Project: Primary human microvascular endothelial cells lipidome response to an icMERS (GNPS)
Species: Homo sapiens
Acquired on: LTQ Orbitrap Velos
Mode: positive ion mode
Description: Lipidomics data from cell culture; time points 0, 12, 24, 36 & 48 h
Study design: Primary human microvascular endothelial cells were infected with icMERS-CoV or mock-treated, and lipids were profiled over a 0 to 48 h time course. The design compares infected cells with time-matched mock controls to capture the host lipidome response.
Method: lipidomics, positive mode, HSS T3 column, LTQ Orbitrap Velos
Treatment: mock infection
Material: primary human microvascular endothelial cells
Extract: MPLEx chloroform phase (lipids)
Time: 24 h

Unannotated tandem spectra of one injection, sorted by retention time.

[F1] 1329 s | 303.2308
[135.148,37]
[149.154,82]
[173.088,33]
[191.212,151]
[201.126,1000]
[203.215,26]
[205.139,35]
[217.239,47]
[219.131,165]
[229.225,27]
[233.192,72]
[245.270,23]
[247.250,41]
[285.243,324]

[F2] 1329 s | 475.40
[209.151,27]
[289.062,36]
[291.228,5]
[307.073,40]
[321.275,76]
[345.124,102]
[363.135,112]
[363.273,193]
[401.187,93]
[403.353,19]
[419.197,105]
[460.375,39]
[475.398,1000]

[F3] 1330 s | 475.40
[209.246,20]
[321.285,110]
[363.284,369]
[364.358,36]
[401.266,24]
[403.404,30]
[419.211,1000]
[419.918,31]
[457.375,56]
[460.362,91]
[466.507,22]
[475.404,334]

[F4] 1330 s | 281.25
[123.104,86]
[137.132,114]
[151.153,125]
[165.189,112]
[169.141,109]
[179.203,111]
[183.160,138]
[197.174,154]
[207.206,240]
[211.172,103]
[235.268,603]
[245.224,147]
[263.262,1000]
[264.268,139]

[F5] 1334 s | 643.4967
[140.107,66]
[377.253,80]
[378.260,86]
[445.315,660]
[475.313,157]
[489.377,137]
[490.384,34]
[501.377,79]
[531.375,711]
[557.439,349]
[587.438,26]
[613.498,26]
[625.489,21]
[643.500,1000]

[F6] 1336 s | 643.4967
[378.272,65]
[445.355,115]
[475.357,66]
[489.458,27]
[490.508,83]
[501.519,41]
[531.410,1000]
[557.483,277]
[587.515,53]
[613.532,100]
[625.597,36]

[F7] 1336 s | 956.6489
[99.044,38]
[111.044,28]
[133.086,42]
[171.138,239]
[199.169,32]
[227.200,295]
[309.278,1000]

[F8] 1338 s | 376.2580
[109.144,125]
[113.152,404]
[123.084,117]
[131.064,1000]
[137.113,115]
[191.229,125]
[293.220,319]
[302.324,172]
[320.287,192]
[331.311,103]
[341.297,179]
[357.335,203]
[358.290,951]
[359.272,522]

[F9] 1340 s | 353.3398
[97.125,45]
[109.122,51]
[123.097,49]
[125.128,44]
[137.125,39]
[151.123,66]
[193.187,55]
[267.183,38]
[301.308,56]
[318.361,99]
[319.315,333]
[326.385,128]
[336.335,469]
[337.353,1000]

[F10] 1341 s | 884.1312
[283.207,24]
[339.965,179]
[482.128,20]
[510.070,1000]
[528.051,225]
[853.970,38]
[866.989,112]

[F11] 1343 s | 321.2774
[95.113,74]
[123.166,81]
[182.229,89]
[209.235,129]
[210.152,110]
[220.116,241]
[223.272,83]
[224.217,91]
[252.196,62]
[264.313,114]
[287.259,90]
[303.285,288]
[304.297,1000]
[305.240,403]

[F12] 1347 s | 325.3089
[95.085,473]
[97.101,372]
[109.101,1000]
[111.116,439]
[121.101,179]
[123.117,834]
[135.117,181]
[137.132,461]
[149.132,290]
[151.148,510]
[165.163,301]
[191.179,265]
[289.289,178]
[307.299,223]

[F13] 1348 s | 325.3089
[95.117,53]
[99.127,66]
[109.103,140]
[123.134,140]
[137.153,77]
[141.139,47]
[151.176,154]
[165.168,191]
[179.191,68]
[183.165,47]
[191.163,106]
[193.180,115]
[289.297,411]
[307.294,1000]

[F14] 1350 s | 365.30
[109.102,69]
[123.062,163]
[137.079,52]
[151.169,68]
[165.084,57]
[191.214,49]
[205.260,54]
[233.234,51]
[305.278,59]
[307.282,98]
[309.197,163]
[329.304,167]
[347.277,1000]
[348.289,48]

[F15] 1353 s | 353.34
[95.085,361]
[97.101,497]
[109.101,1000]
[111.116,550]
[123.117,817]
[125.132,202]
[137.132,499]
[149.132,293]
[151.148,740]
[165.163,237]
[191.179,421]
[193.195,188]
[335.294,190]
[353.340,417]

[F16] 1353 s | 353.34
[95.112,292]
[109.089,583]
[111.108,229]
[123.126,554]
[125.132,205]
[137.128,325]
[151.154,750]
[165.196,344]
[193.185,631]
[207.259,157]
[233.236,174]
[317.339,554]
[335.354,1000]
[336.360,209]

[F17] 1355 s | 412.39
[141.045,194]
[159.042,84]
[226.983,81]
[239.091,164]
[352.408,121]
[354.332,152]
[356.269,206]
[367.312,77]
[370.171,148]
[376.319,614]
[377.354,187]
[393.400,136]
[394.335,1000]
[395.262,694]

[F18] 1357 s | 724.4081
[309.309,618]
[310.350,852]
[387.214,360]
[638.469,539]
[661.472,591]
[666.568,292]
[671.725,246]
[675.553,350]
[688.913,225]
[690.672,352]
[705.469,239]
[706.510,1000]
[707.454,826]
[715.713,994]

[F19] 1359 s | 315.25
[99.124,461]
[101.021,701]
[189.170,35]
[199.093,1000]
[203.103,29]
[217.107,171]
[231.174,105]
[241.272,63]
[259.255,52]
[279.259,23]
[296.253,46]
[297.247,158]
[298.281,38]

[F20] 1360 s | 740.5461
[309.314,524]
[353.290,24]
[441.446,27]
[723.024,140]
[723.648,1000]
[731.814,26]

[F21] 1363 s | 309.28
[95.107,89]
[109.113,143]
[111.139,93]
[123.122,143]
[125.120,71]
[137.127,103]
[151.160,134]
[155.141,75]
[179.162,89]
[193.126,75]
[251.242,155]
[253.269,91]
[273.291,249]
[291.291,1000]

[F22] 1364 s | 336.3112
[112.067,242]
[123.105,23]
[210.250,39]
[212.229,43]
[224.184,950]
[226.278,37]
[235.299,26]
[238.241,39]
[240.267,52]
[254.297,24]
[266.280,26]
[301.306,357]
[318.274,154]
[319.316,1000]

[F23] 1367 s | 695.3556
[307.306,48]
[309.371,43]
[311.342,111]
[439.458,39]
[475.368,75]
[619.423,45]
[635.578,292]
[637.471,60]
[639.452,75]
[659.480,55]
[665.369,47]
[677.709,232]
[678.539,1000]
[687.007,405]

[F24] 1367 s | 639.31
[337.023,24]
[338.026,30]
[369.182,74]
[393.085,45]
[394.089,82]
[395.091,68]
[471.122,28]
[525.179,26]
[526.182,147]
[527.185,306]
[582.245,215]
[583.247,1000]
[611.325,63]
[639.311,182]

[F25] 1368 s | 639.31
[527.259,30]
[582.517,270]
[583.314,1000]
[583.959,26]
[611.397,106]

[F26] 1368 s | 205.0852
[135.156,415]
[145.097,39]
[147.194,37]
[149.114,1000]
[163.197,140]
[187.203,133]
[187.838,34]

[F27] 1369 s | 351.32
[123.086,36]
[127.040,153]
[151.151,61]
[165.154,28]
[191.210,45]
[193.244,24]
[239.221,1000]
[293.253,108]
[295.224,29]
[309.332,21]
[315.295,66]
[333.355,390]

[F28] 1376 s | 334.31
[95.085,454]
[109.101,345]
[123.117,250]
[124.112,189]
[127.111,235]
[141.127,296]
[155.143,197]
[169.158,247]
[180.174,987]
[208.169,179]
[236.200,170]
[306.315,304]
[316.299,189]
[334.309,1000]

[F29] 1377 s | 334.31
[123.153,42]
[127.136,76]
[141.131,156]
[154.132,42]
[180.191,150]
[190.229,47]
[192.205,48]
[194.187,117]
[204.197,57]
[208.186,385]
[222.214,56]
[232.206,56]
[236.227,47]
[316.338,1000]

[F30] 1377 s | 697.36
[133.086,99]
[177.112,25]
[309.278,1000]
[310.281,450]

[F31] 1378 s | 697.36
[309.270,358]
[310.252,210]
[323.303,36]
[610.440,33]
[637.436,36]
[638.567,22]
[639.412,35]
[679.514,646]
[680.504,1000]

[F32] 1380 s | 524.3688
[184.082,344]
[469.158,360]
[506.415,1000]
[507.229,32]

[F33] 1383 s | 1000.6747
[227.188,24]
[309.301,528]
[353.288,30]
[675.382,30]
[939.631,31]
[982.982,115]
[983.708,1000]

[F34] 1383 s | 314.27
[96.085,20]
[151.183,31]
[240.277,24]
[249.274,28]
[254.206,35]
[258.267,25]
[267.276,75]
[278.274,268]
[296.245,1000]
[297.291,178]

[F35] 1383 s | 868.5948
[99.044,31]
[111.044,29]
[133.086,60]
[155.070,31]
[171.138,271]
[199.169,36]
[227.200,285]
[309.278,1000]

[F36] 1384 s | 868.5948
[227.204,84]
[309.296,379]
[851.023,122]
[851.697,1000]

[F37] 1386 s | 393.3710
[95.108,43]
[109.093,133]
[123.102,82]
[137.140,38]
[151.132,192]
[191.156,88]
[193.169,61]
[233.229,81]
[251.242,41]
[337.064,357]
[347.323,35]
[357.359,98]
[375.341,1000]
[376.265,454]

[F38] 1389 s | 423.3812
[95.085,306]
[97.101,216]
[109.101,774]
[111.116,207]
[121.101,155]
[123.117,503]
[137.096,156]
[137.132,291]
[149.132,198]
[151.148,462]
[163.148,239]
[191.179,168]
[387.361,186]
[405.372,1000]

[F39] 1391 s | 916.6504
[227.170,28]
[309.307,542]
[335.290,26]
[353.331,54]
[441.353,48]
[485.453,25]
[591.377,22]
[637.351,117]
[811.734,22]
[855.599,34]
[856.669,102]
[899.616,1000]
[900.289,32]

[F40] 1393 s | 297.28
[111.126,31]
[123.142,57]
[151.179,34]
[153.189,34]
[171.177,47]
[199.252,44]
[213.135,95]
[239.280,38]
[241.164,109]
[243.287,32]
[251.196,52]
[255.308,36]
[261.254,233]
[279.278,1000]

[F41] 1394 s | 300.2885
[95.085,117]
[97.101,28]
[109.101,85]
[123.117,47]
[137.132,27]
[239.236,94]
[282.278,284]
[283.263,916]
[300.289,1000]

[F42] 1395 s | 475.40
[321.284,122]
[363.323,458]
[364.294,43]
[403.463,38]
[419.231,1000]
[457.386,54]
[460.447,100]

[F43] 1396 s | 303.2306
[135.080,30]
[149.059,90]
[149.096,19]
[173.096,222]
[175.111,20]
[177.091,88]
[187.112,17]
[191.106,48]
[201.127,793]
[215.143,18]
[219.138,67]
[233.153,17]
[285.221,17]
[303.231,1000]

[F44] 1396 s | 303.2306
[107.138,59]
[149.073,114]
[173.184,45]
[177.173,64]
[191.148,230]
[201.109,1000]
[205.199,56]
[217.250,61]
[219.160,216]
[229.159,32]
[233.136,143]
[247.208,58]
[285.209,327]
[286.263,37]

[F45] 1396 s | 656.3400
[91.944,246]
[174.958,265]
[199.170,398]
[227.199,500]
[292.201,333]
[376.258,955]
[377.262,1000]
[380.379,257]
[544.181,306]
[554.859,323]
[600.397,305]
[611.421,964]
[636.722,226]
[639.307,375]

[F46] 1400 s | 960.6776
[133.086,105]
[171.138,24]
[227.200,25]
[309.278,1000]
[310.282,26]

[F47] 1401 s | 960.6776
[309.285,564]
[335.400,31]
[353.259,67]
[397.322,25]
[441.262,58]
[485.380,25]
[635.440,34]
[661.392,23]
[899.730,29]
[900.700,29]
[943.661,1000]

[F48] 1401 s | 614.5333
[140.143,113]
[363.273,7]
[427.304,22]
[460.412,45]
[475.399,60]
[484.363,13]
[501.414,26]
[502.412,74]
[542.491,5]
[581.466,7]
[596.487,120]
[599.515,7]
[614.535,1000]

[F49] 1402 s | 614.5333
[140.084,37]
[363.343,30]
[460.405,107]
[475.382,261]
[476.371,20]
[501.428,94]
[502.403,1000]
[503.441,83]
[596.482,479]
[597.415,97]
[599.540,29]

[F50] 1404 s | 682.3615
[102.127,30]
[239.046,23]
[337.023,141]
[393.085,250]
[469.116,75]
[525.179,466]
[581.241,1000]
[637.304,98]

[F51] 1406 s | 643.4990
[378.248,164]
[445.377,103]
[475.310,156]
[488.526,34]
[490.461,358]
[501.415,92]
[516.537,39]
[531.365,1000]
[557.428,920]
[587.417,254]
[613.517,288]
[625.595,159]
[626.502,382]
[634.753,81]

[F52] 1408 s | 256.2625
[100.896,64]
[116.135,90]
[125.101,80]
[136.179,65]
[137.170,90]
[140.174,72]
[144.186,74]
[147.181,51]
[149.073,86]
[172.185,49]
[179.183,48]
[203.188,184]
[238.212,890]
[239.155,1000]

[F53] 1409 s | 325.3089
[95.085,310]
[97.101,224]
[109.101,489]
[111.116,258]
[123.116,456]
[135.117,121]
[137.132,225]
[149.132,148]
[151.148,261]
[163.148,162]
[165.163,198]
[191.179,121]
[307.298,136]
[325.308,1000]

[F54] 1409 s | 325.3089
[95.092,43]
[109.133,61]
[111.047,42]
[123.108,104]
[137.101,53]
[141.111,34]
[151.159,98]
[165.144,127]
[179.175,42]
[191.234,67]
[205.196,47]
[267.279,37]
[289.266,270]
[307.264,1000]

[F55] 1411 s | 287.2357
[135.091,468]
[137.114,284]
[149.134,340]
[163.158,701]
[165.189,411]
[177.224,237]
[189.186,326]
[201.155,218]
[203.195,449]
[217.258,334]
[231.167,1000]
[245.266,444]
[269.172,915]
[270.278,238]

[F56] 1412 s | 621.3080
[353.205,126]
[407.385,21]
[437.453,40]
[508.663,21]
[509.410,35]
[545.688,48]
[565.335,1000]
[566.329,244]
[575.632,27]
[602.743,32]
[603.578,67]
[612.460,35]
[613.204,23]

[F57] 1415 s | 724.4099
[123.016,49]
[156.010,57]
[173.957,48]
[184.074,66]
[221.096,58]
[297.277,195]
[309.278,1000]
[310.281,100]
[403.954,51]
[493.663,52]
[525.147,87]
[578.601,48]
[582.230,84]
[640.513,48]

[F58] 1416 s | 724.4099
[309.295,1000]
[310.340,107]
[364.403,75]
[637.256,91]
[638.380,311]
[661.516,150]
[664.579,76]
[679.524,248]
[689.565,116]
[705.968,82]
[706.671,364]
[707.535,649]
[715.522,142]
[716.235,89]

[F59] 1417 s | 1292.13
[452.434,267]
[599.709,147]
[637.458,178]
[723.663,142]
[734.413,166]
[779.806,258]
[804.185,240]
[959.818,274]
[974.839,1000]
[987.533,138]
[1037.850,143]
[1094.865,323]
[1123.252,214]
[1275.881,196]

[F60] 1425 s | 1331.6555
[696.584,147]
[971.703,200]
[1013.796,160]
[1014.756,1000]
[1171.633,209]
[1227.750,221]
[1234.148,242]
[1267.342,316]
[1275.231,150]
[1288.643,237]
[1290.972,203]
[1296.441,323]
[1316.062,140]
[1324.431,440]

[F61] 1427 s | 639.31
[337.023,43]
[338.026,44]
[339.028,35]
[393.085,55]
[394.089,93]
[395.090,88]
[470.121,23]
[471.123,36]
[525.177,25]
[526.182,164]
[527.185,355]
[582.244,210]
[583.247,1000]
[639.310,125]

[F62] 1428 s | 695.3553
[283.196,84]
[284.254,81]
[520.436,118]
[621.571,56]
[634.061,66]
[635.514,254]
[637.388,187]
[639.362,347]
[655.583,66]
[659.479,91]
[677.621,269]
[678.556,1000]
[686.190,58]
[687.050,746]

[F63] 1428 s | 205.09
[70.911,21]
[109.150,72]
[135.142,334]
[149.021,1000]
[161.146,37]
[163.132,158]
[177.125,25]
[187.197,134]

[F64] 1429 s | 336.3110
[112.073,234]
[163.155,25]
[224.214,1000]
[252.292,26]
[318.393,73]
[319.313,478]

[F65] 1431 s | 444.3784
[257.222,76]
[311.296,123]
[318.220,183]
[381.309,164]
[387.295,133]
[388.338,322]
[389.256,126]
[398.399,94]
[399.327,84]
[408.720,119]
[409.409,187]
[426.457,1000]
[427.297,854]
[435.449,353]

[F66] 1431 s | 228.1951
[95.085,519]
[97.101,199]
[109.101,498]
[119.085,136]
[133.101,172]
[137.096,103]
[147.117,103]
[149.132,91]
[151.148,150]
[175.148,1000]
[193.158,584]
[210.185,627]
[211.169,258]
[228.195,562]

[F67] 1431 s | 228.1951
[95.089,29]
[151.108,32]
[175.169,387]
[193.142,879]
[210.236,158]
[211.169,1000]

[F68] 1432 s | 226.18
[95.085,83]
[107.085,68]
[121.101,34]
[131.085,47]
[149.132,45]
[163.148,146]
[173.132,319]
[180.174,99]
[181.158,46]
[191.143,109]
[198.185,56]
[208.169,216]
[209.153,241]
[226.180,1000]

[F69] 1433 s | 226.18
[149.172,26]
[173.170,373]
[191.171,369]
[198.240,20]
[208.179,1000]
[209.157,616]
[226.179,37]

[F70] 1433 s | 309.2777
[95.085,155]
[97.101,97]
[109.101,172]
[111.116,67]
[113.059,93]
[121.101,46]
[123.116,139]
[137.096,50]
[137.132,134]
[151.148,64]
[165.163,54]
[183.137,73]
[291.268,58]
[309.277,1000]

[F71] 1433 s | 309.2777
[123.109,79]
[137.103,85]
[151.156,80]
[165.153,202]
[179.176,105]
[183.142,112]
[193.133,87]
[197.201,73]
[207.175,118]
[225.161,115]
[253.199,73]
[263.262,122]
[273.282,190]
[291.255,1000]

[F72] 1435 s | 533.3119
[378.311,131]
[379.292,75]
[419.323,292]
[420.295,826]
[421.355,415]
[459.383,82]
[473.471,117]
[475.446,183]
[477.347,72]
[487.408,85]
[497.490,117]
[515.411,1000]
[516.260,185]
[517.401,73]

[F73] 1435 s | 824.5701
[99.044,30]
[111.044,27]
[133.086,50]
[155.070,31]
[171.138,115]
[227.200,132]
[309.278,1000]

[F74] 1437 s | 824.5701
[227.207,36]
[309.309,346]
[807.042,107]
[807.677,1000]

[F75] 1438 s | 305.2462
[95.085,67]
[109.101,112]
[135.080,534]
[147.080,105]
[149.096,226]
[151.075,598]
[161.096,96]
[165.091,413]
[175.111,716]
[177.127,76]
[179.106,97]
[189.127,74]
[203.143,136]
[305.246,1000]

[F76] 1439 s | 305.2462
[83.110,153]
[135.088,340]
[139.151,78]
[149.120,281]
[151.117,217]
[163.148,108]
[165.126,289]
[175.153,1000]
[177.133,224]
[203.171,160]
[217.225,117]
[231.184,92]
[259.239,113]
[287.276,804]

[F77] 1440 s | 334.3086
[95.085,671]
[109.101,514]
[110.096,187]
[123.117,263]
[124.112,320]
[127.111,183]
[138.127,257]
[141.127,189]
[155.143,227]
[166.159,801]
[169.158,196]
[180.174,935]
[306.315,457]
[334.309,1000]

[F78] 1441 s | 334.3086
[109.130,45]
[123.096,43]
[127.120,80]
[141.124,118]
[166.150,46]
[180.185,136]
[192.234,51]
[194.217,274]
[208.157,289]
[218.202,58]
[222.200,46]
[232.202,54]
[246.234,47]
[316.330,1000]

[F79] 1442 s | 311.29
[95.120,97]
[97.104,115]
[109.084,132]
[123.135,116]
[137.139,74]
[149.125,171]
[165.164,110]
[167.165,75]
[179.214,75]
[191.168,239]
[235.233,72]
[275.302,562]
[293.244,1000]
[311.291,118]

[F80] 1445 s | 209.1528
[121.142,24]
[125.157,53]
[127.105,25]
[131.151,37]
[133.171,22]
[135.110,43]
[139.104,24]
[149.154,264]
[153.128,55]
[166.203,45]
[167.057,124]
[173.156,544]
[191.169,1000]

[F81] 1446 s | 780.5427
[99.044,33]
[111.044,30]
[133.086,26]
[171.138,261]
[199.169,29]
[227.200,305]
[309.278,1000]

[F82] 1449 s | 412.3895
[269.220,67]
[300.371,57]
[307.337,62]
[349.412,84]
[352.374,79]
[355.335,71]
[356.311,392]
[357.286,55]
[366.405,70]
[367.328,97]
[376.414,194]
[377.386,187]
[394.418,1000]
[395.342,851]

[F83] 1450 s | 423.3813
[95.085,199]
[97.101,152]
[109.101,487]
[111.080,107]
[111.116,173]
[123.117,351]
[137.132,193]
[149.132,119]
[151.148,335]
[163.148,157]
[165.163,100]
[191.179,141]
[387.361,191]
[405.371,1000]

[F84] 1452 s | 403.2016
[149.064,33]
[151.141,26]
[249.193,28]
[281.224,31]
[283.296,58]
[291.172,70]
[329.114,86]
[345.342,44]
[347.148,1000]
[348.225,41]
[357.370,34]
[384.408,35]
[385.342,332]
[386.384,35]

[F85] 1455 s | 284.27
[123.092,86]
[171.216,49]
[183.203,76]
[184.196,121]
[186.203,195]
[200.228,78]
[213.181,61]
[214.264,92]
[225.034,92]
[228.257,50]
[248.268,188]
[249.310,209]
[266.262,1000]
[267.276,497]

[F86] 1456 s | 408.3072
[220.171,115]
[221.163,590]
[222.245,108]
[249.202,207]
[250.186,652]
[266.177,469]
[334.311,84]
[362.335,477]
[363.324,117]
[372.388,131]
[389.395,207]
[390.378,1000]
[391.349,485]
[406.416,157]

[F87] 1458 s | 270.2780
[158.113,106]
[228.212,1000]

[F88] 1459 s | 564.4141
[282.309,20]
[309.318,45]
[480.422,1000]
[481.395,38]
[508.400,438]
[509.350,21]
[546.523,56]
[547.446,198]

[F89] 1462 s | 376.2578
[113.060,9]
[123.117,5]
[131.070,8]
[149.060,7]
[293.185,15]
[302.186,13]
[358.251,10]
[376.259,1000]

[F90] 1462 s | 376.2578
[83.050,123]
[85.122,131]
[95.053,90]
[113.051,402]
[131.071,1000]
[292.292,66]
[293.304,161]
[302.259,130]
[320.293,86]
[331.277,68]
[341.251,69]
[357.324,302]
[358.318,863]
[359.244,220]

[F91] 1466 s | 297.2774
[95.085,84]
[97.101,92]
[109.101,102]
[111.117,63]
[123.116,71]
[135.080,33]
[135.117,38]
[137.132,44]
[149.132,41]
[177.164,40]
[261.258,41]
[279.231,59]
[279.268,136]
[297.277,1000]
